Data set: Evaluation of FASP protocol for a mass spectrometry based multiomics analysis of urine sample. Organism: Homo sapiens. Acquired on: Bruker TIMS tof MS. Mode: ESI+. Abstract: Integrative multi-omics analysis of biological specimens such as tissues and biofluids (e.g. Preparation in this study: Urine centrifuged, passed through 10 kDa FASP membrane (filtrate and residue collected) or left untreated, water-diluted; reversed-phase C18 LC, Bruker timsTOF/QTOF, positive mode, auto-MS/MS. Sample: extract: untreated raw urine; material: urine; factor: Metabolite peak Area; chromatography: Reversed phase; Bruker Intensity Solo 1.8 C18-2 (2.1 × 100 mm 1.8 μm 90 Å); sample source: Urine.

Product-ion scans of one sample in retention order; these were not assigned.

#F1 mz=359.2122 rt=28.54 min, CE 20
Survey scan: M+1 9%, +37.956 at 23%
ABUNDANT: 40.936; 49.032; 184.237; 198.055; 219.753; 254.001; 257.939; 275.765; 290.913; 291.927

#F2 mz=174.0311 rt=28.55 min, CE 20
ABUNDANT: 69.577; 69.600; 90.001; 100.574; 127.808; 142.600; 148.055; 168.201

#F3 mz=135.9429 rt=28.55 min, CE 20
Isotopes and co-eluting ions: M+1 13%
ABUNDANT: 54.260; 58.025; 73.288; 102.580; 117.424; 128.374; 133.383

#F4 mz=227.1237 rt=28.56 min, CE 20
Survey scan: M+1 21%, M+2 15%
ABUNDANT: 120.950
LESS ABUNDANT: 136.002; 175.802; 188.200; 197.153; 220.040

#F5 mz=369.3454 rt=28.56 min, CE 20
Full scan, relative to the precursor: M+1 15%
ABUNDANT: 57.067; 59.029; 161.132; 183.097; 270.046; 292.953; 369.344
LESS ABUNDANT: 51.022; 82.951; 129.949

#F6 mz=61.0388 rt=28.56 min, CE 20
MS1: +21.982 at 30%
ABUNDANT: 41.720

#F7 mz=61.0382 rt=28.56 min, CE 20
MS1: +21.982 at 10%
ABUNDANT: 40.425; 49.304; 49.353; 51.051; 56.686; 57.212

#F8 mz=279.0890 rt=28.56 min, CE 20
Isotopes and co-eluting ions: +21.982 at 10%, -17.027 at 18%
ABUNDANT: 41.037; 55.933; 55.945; 56.942; 70.958; 89.937; 102.945; 153.953; 160.962; 176.982

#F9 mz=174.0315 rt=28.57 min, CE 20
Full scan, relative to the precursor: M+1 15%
ABUNDANT: 55.932
LESS ABUNDANT: 43.452; 75.807; 80.378; 82.243; 93.713; 109.466; 129.189; 136.109; 152.475

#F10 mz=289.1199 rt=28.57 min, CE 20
ABUNDANT: 115.952; 168.954; 168.989; 249.180
LESS ABUNDANT: 108.093; 143.121; 201.927; 208.097; 272.082; 286.964

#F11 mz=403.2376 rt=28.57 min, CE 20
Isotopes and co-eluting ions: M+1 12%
ABUNDANT: 61.041; 286.959
LESS ABUNDANT: 75.020; 90.058; 112.954; 113.127; 124.079; 141.815; 144.027; 149.059

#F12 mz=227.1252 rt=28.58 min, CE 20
ABUNDANT: 45.032
LESS ABUNDANT: 40.048; 83.035; 85.898; 88.907; 99.135; 134.836; 202.168; 216.978
